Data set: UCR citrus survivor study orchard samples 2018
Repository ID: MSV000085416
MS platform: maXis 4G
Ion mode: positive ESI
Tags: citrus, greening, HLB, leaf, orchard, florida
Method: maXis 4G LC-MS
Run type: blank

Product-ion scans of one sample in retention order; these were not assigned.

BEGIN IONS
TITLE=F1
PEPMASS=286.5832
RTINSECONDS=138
275.075 100
229.085 74
266.071 62
257.062 28
211.078 16
155.084 12
248.056 11
213.049 10
245.119 9
274.085 9
170.044 9
185.056 9
257.315 9
225.222 8
END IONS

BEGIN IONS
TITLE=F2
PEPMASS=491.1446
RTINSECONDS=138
265.084 100
266.089 19
251.068 18
260.100 15
259.098 14
267.100 13
386.109 12
229.087 12
243.100 10
245.118 8
189.056 4
261.101 3
281.075 3
283.092 3
END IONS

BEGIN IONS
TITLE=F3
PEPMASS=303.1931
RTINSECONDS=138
290.082 100
281.074 78
229.085 34
81.032 20
259.098 20
273.063 13
272.057 13
185.052 11
272.077 10
187.072 9
249.056 9
272.116 9
245.125 9
292.798 9
END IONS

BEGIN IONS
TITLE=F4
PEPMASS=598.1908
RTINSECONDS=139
345.240 100
229.085 93
369.108 70
243.176 59
370.119 45
371.107 44
343.233 40
81.032 40
484.655 38
267.030 35
337.102 34
125.058 33
285.042 33
370.074 31
END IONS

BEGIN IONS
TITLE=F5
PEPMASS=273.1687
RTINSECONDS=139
273.169 100
204.016 23
211.076 18
256.141 17
255.175 16
202.032 15
175.039 14
176.045 14
143.026 13
262.119 13
236.135 13
131.045 12
240.979 12
117.996 11
END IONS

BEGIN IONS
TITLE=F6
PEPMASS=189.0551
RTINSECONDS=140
174.062 100
131.051 97
141.960 86
166.975 79
179.029 64
162.052 61
138.015 53
177.040 50
187.038 50
162.073 47
113.971 43
159.043 40
184.047 37
175.066 34
END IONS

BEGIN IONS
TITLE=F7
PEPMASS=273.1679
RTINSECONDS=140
273.166 100
229.090 32
213.055 16
110.063 14
186.990 12
257.062 11
168.039 11
135.083 10
195.058 10
269.081 9
188.066 9
177.054 9
217.078 9
262.116 9
END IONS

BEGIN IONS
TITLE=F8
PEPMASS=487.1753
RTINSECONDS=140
259.096 100
229.085 20
260.100 18
243.102 14
189.053 6
245.118 5
229.047 4
230.087 4
217.051 4
205.050 4
213.055 3
227.071 3
261.104 3
370.083 3
END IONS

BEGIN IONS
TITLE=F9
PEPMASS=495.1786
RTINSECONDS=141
265.085 100
267.100 40
251.069 34
266.088 20
268.102 5
252.072 4
269.079 4
285.116 3
270.082 2
267.050 2
229.086 2
378.123 2
379.128 1
286.110 1
END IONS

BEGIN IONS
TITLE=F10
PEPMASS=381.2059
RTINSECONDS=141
313.146 100
371.104 83
266.070 49
229.086 40
257.079 33
271.102 27
381.206 26
314.146 23
185.060 19
215.068 18
362.105 17
175.040 15
256.034 15
276.074 15
END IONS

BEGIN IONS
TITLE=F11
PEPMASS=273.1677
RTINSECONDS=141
273.170 100
229.085 22
251.077 8
183.080 7
243.100 7
210.065 5
176.048 5
242.041 5
259.025 5
182.072 5
99.044 5
203.042 4
256.134 4
174.904 4
END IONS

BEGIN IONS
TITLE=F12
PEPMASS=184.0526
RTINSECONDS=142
170.041 100
161.038 91
159.969 79
182.052 78
141.959 52
152.034 39
179.046 35
123.045 28
178.053 23
155.087 22
160.016 22
113.962 19
97.968 16
156.141 15
END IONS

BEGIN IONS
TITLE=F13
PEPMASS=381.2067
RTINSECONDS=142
313.144 100
371.102 75
257.081 25
314.145 25
229.087 20
229.050 20
275.077 19
266.074 18
285.047 13
271.091 12
245.083 11
258.065 11
213.057 11
230.087 11
END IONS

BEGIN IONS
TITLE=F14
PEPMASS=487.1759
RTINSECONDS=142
259.098 100
229.087 23
243.102 14
260.102 13
229.049 6
227.068 5
205.050 5
245.117 4
386.109 4
201.053 4
189.057 4
244.103 3
370.101 3
230.093 2
END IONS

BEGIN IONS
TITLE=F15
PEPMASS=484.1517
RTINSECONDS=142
259.096 100
229.088 30
260.099 15
189.055 12
229.050 11
252.075 8
243.102 8
251.069 7
217.049 6
270.086 6
175.038 6
253.074 6
231.064 5
370.087 5
END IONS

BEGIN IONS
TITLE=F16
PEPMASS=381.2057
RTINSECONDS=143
371.102 100
313.144 72
266.070 29
229.085 26
362.101 19
314.146 18
275.077 17
372.108 16
285.046 15
303.057 15
379.121 10
271.092 10
257.061 9
123.052 8
END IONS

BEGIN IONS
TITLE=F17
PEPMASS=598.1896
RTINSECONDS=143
345.242 100
243.174 53
81.030 52
378.110 51
369.105 43
229.088 42
273.077 38
337.102 34
484.149 34
125.058 33
213.050 29
380.122 24
265.080 23
303.060 21
END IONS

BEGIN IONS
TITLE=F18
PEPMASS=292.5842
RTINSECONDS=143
251.069 100
269.080 13
252.073 12
253.079 3
270.078 3
252.044 2
228.978 1
230.085 1
272.068 1
281.081 1
264.036 1
159.032 1
206.073 1
289.085 1
END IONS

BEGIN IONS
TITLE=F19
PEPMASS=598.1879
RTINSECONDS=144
345.239 100
243.168 45
484.160 42
229.089 38
371.106 37
81.030 24
378.112 24
370.109 22
163.152 21
203.178 20
372.104 18
282.079 18
369.114 17
257.067 15
END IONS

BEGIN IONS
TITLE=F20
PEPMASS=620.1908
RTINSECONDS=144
401.113 100
361.235 79
204.976 60
289.090 56
259.091 52
395.023 48
395.124 48
387.104 45
295.140 43
263.072 41
281.078 41
506.149 41
287.077 38
377.072 37
END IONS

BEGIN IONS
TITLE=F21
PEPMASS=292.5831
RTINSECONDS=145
251.068 100
269.077 19
252.071 16
268.068 5
270.081 4
229.088 4
273.069 2
290.094 2
289.064 2
214.067 2
184.886 1
250.876 1
289.087 1
159.048 1
END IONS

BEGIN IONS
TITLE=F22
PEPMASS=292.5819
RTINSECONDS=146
251.069 100
269.081 22
252.071 12
270.075 4
245.118 3
205.976 2
274.967 2
280.089 2
170.026 2
290.093 2
162.804 2
281.063 2
243.064 2
126.939 1
END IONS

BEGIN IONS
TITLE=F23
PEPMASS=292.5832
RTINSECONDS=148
251.067 100
269.080 15
252.072 11
270.083 2
281.081 2
290.076 2
272.067 2
230.091 1
268.064 1
273.059 1
95.942 1
291.057 1
285.931 1
END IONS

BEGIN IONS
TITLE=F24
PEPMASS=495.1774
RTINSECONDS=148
265.083 100
267.099 31
251.068 22
266.087 11
269.080 6
285.108 5
268.101 4
252.071 4
283.092 2
387.111 2
264.066 2
384.106 1
229.086 1
385.084 1
END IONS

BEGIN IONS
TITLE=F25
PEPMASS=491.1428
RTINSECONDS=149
265.085 100
251.067 23
260.099 21
267.102 19
259.098 18
229.085 12
386.110 12
243.101 10
266.084 10
245.122 9
189.057 8
261.181 6
370.087 6
269.079 6
END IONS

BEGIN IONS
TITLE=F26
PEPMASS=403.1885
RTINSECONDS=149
371.102 100
403.184 41
380.111 23
334.130 22
80.946 19
336.983 19
384.114 19
81.031 17
386.099 17
366.107 16
281.067 16
259.097 16
335.132 15
345.245 14
END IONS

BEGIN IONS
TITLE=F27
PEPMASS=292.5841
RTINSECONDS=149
251.068 100
269.081 13
252.071 12
270.076 2
253.077 2
211.073 1
270.834 1
END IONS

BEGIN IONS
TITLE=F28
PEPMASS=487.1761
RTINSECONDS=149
259.097 100
260.101 16
229.086 15
243.101 15
189.053 12
229.051 6
245.119 6
261.102 4
230.090 4
230.053 4
244.073 4
379.115 3
205.050 3
386.111 3
END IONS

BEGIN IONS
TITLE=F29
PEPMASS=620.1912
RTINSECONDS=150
281.075 100
506.150 77
386.110 66
361.206 58
345.236 54
393.130 46
395.115 45
186.963 44
229.085 44
393.273 42
369.104 38
385.121 38
361.240 37
506.654 37
END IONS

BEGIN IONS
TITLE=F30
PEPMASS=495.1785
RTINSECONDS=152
265.084 100
267.098 35
251.069 24
266.087 12
268.100 6
252.072 5
285.111 4
269.076 4
229.088 3
387.106 2
213.056 2
257.063 2
259.094 2
378.104 2
END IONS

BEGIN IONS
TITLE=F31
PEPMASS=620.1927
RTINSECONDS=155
384.106 100
281.077 82
361.234 79
273.073 69
410.120 45
559.113 44
394.110 42
288.993 40
387.100 40
506.146 39
282.150 37
393.126 36
395.125 36
401.107 36
END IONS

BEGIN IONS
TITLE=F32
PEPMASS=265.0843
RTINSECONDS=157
265.081 100
200.058 14
143.090 9
258.066 9
178.046 8
190.054 8
218.061 8
134.022 7
214.063 7
133.054 7
223.061 7
237.029 7
238.094 7
206.129 6
END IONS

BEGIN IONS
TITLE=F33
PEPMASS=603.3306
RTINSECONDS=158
345.242 100
349.142 47
243.172 45
346.244 30
125.058 26
81.032 23
281.079 17
213.053 10
386.106 9
163.147 8
229.085 8
327.159 7
395.107 7
183.100 6
END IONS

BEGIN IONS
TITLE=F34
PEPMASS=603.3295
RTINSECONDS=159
345.241 100
349.141 34
243.173 33
346.245 28
125.059 17
81.031 15
281.078 12
491.138 9
386.112 8
244.174 7
347.245 6
350.142 6
361.242 4
492.145 4
END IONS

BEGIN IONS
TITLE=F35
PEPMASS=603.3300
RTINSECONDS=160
345.241 100
349.142 45
243.173 21
346.244 21
81.031 19
125.058 18
281.077 14
386.109 12
491.148 5
299.092 3
266.069 3
229.085 3
244.176 3
361.235 3
END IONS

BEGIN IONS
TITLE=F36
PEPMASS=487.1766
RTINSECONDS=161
259.096 100
260.100 23
229.086 23
243.103 15
229.050 10
189.053 9
244.072 7
245.119 5
217.050 4
213.056 4
386.109 3
230.088 3
205.049 3
227.069 3
END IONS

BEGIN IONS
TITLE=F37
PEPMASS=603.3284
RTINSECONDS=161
345.239 100
349.140 39
243.171 29
125.058 25
346.244 19
281.079 18
81.031 15
386.106 10
350.146 8
491.146 7
387.113 5
229.083 5
372.114 4
377.104 4
END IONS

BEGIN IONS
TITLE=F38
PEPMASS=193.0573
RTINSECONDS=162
161.035 100
170.040 90
134.022 75
179.053 56
143.022 49
193.059 46
152.033 43
162.039 29
133.102 27
157.100 25
182.050 25
89.963 23
144.094 23
183.079 21
END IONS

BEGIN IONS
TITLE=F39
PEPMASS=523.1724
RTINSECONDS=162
265.084 100
281.078 51
267.099 23
266.086 16
371.099 10
259.095 10
405.120 6
299.091 6
229.086 5
268.102 5
245.117 4
521.143 3
520.138 3
163.148 3
END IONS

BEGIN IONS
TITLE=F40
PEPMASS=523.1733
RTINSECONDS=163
265.084 100
281.079 39
267.097 29
266.088 25
282.081 10
229.084 8
299.086 7
315.105 7
371.101 6
405.120 6
259.099 5
259.058 5
309.089 4
300.093 4
END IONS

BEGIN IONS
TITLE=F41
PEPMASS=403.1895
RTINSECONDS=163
371.108 100
403.189 37
335.127 35
401.126 34
334.119 33
301.116 23
229.100 18
394.125 18
349.057 17
332.064 17
248.051 17
118.948 16
80.949 16
143.068 16
END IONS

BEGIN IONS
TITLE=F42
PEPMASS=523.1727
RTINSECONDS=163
265.084 100
281.079 42
299.093 16
267.099 16
266.090 11
282.086 8
380.108 5
285.110 5
521.135 4
163.149 4
405.124 3
280.133 3
306.100 3
283.091 3
END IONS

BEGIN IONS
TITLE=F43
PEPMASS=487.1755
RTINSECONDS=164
259.097 100
229.086 22
260.102 18
243.103 12
217.050 8
229.048 7
245.117 6
189.055 5
386.111 4
205.047 3
227.073 3
230.054 3
244.078 3
370.081 3
END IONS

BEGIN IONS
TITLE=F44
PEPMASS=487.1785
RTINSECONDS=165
259.096 100
229.086 28
260.099 25
243.102 14
229.050 12
189.052 6
245.115 5
217.082 4
266.073 4
213.052 4
205.049 4
227.069 4
386.110 3
217.049 3
END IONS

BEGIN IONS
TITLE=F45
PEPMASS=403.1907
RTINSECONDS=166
371.105 100
345.235 43
403.185 38
335.128 36
266.069 28
290.082 27
257.061 27
336.135 26
82.946 25
275.077 24
334.134 24
190.874 21
327.172 18
307.076 18
END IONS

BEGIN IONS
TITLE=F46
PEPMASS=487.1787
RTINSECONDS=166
259.098 100
260.100 16
229.084 15
243.104 12
229.049 10
245.114 9
205.050 6
189.052 5
213.053 4
379.121 4
386.111 3
261.099 2
211.073 2
214.064 2
END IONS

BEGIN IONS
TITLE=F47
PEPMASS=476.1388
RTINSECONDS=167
251.069 100
229.086 30
269.080 15
252.072 10
230.089 9
245.118 8
371.105 8
380.116 3
246.118 3
266.071 2
187.040 2
270.081 2
285.042 1
211.076 1
END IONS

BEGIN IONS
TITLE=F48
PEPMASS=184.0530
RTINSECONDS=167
161.036 100
152.030 69
141.959 47
97.969 42
170.043 37
159.970 37
179.050 22
142.024 22
160.018 19
180.020 18
182.046 17
75.026 17
105.047 17
170.015 17
END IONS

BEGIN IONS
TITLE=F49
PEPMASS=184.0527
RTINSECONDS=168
161.036 100
141.958 56
170.041 56
159.970 48
143.026 46
152.031 38
179.043 34
160.044 33
143.088 26
173.058 24
155.085 22
169.081 20
133.038 20
89.964 18
END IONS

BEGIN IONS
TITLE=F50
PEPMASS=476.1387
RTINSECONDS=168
251.070 100
229.088 33
269.080 21
252.073 13
245.119 10
371.103 9
230.090 4
266.071 3
246.123 3
372.109 2
362.099 2
189.055 2
257.064 2
373.103 2
END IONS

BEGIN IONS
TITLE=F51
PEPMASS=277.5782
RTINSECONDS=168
275.076 100
266.074 46
259.099 30
229.087 29
220.064 29
248.067 20
264.070 20
213.058 19
212.080 17
217.018 17
274.051 16
161.033 15
231.056 15
255.071 15
END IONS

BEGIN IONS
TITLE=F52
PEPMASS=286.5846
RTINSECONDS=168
275.078 100
266.072 69
229.088 68
257.062 16
211.074 13
273.077 13
285.043 10
173.056 9
258.061 9
99.082 8
274.091 8
214.069 8
201.096 8
266.036 8
END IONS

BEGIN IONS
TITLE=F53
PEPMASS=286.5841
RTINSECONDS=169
275.077 100
266.070 72
229.087 57
213.055 32
257.066 26
175.041 24
201.093 15
248.054 13
283.092 13
276.081 12
155.070 12
285.046 11
147.038 11
115.026 11
END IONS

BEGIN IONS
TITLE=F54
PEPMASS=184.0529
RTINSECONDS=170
170.040 100
161.037 89
141.957 74
152.031 56
179.047 50
143.024 33
124.036 29
182.049 28
159.966 26
97.970 22
161.101 21
137.023 17
176.048 16
134.016 16
END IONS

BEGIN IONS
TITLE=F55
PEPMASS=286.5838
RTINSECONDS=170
229.088 100
266.074 96
275.076 87
248.062 31
257.065 20
173.064 12
175.041 10
163.037 10
212.075 10
155.106 9
235.035 9
267.030 9
237.045 9
193.037 9
END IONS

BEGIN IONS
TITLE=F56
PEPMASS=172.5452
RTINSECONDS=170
150.015 100
132.004 58
161.037 52
84.960 46
170.040 32
143.025 32
88.015 30
151.014 27
170.117 19
157.065 17
154.887 17
140.062 15
149.947 15
139.023 14
END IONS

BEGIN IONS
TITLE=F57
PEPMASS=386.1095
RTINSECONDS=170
345.239 100
259.092 20
375.102 20
243.172 19
256.134 19
125.059 19
265.060 18
317.012 18
282.057 16
361.071 15
346.233 15
272.074 14
153.072 14
369.728 14
END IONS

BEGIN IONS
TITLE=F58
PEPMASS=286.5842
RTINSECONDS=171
229.087 100
266.071 99
275.076 77
257.067 25
274.051 12
213.051 9
285.050 8
281.069 7
187.077 7
98.074 7
227.041 7
267.069 6
225.899 6
143.057 6
END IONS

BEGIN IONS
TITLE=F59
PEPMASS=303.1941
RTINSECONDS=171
281.076 100
290.080 69
243.102 40
149.025 21
289.048 18
81.032 16
259.102 15
245.120 14
256.225 14
163.078 13
275.904 12
176.038 11
199.049 11
220.001 10
END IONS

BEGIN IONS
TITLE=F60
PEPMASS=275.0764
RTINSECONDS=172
275.075 100
229.083 34
273.080 29
265.055 28
266.070 27
252.077 21
148.046 19
262.055 19
139.035 16
259.103 16
192.975 16
145.068 15
161.038 15
165.068 15
END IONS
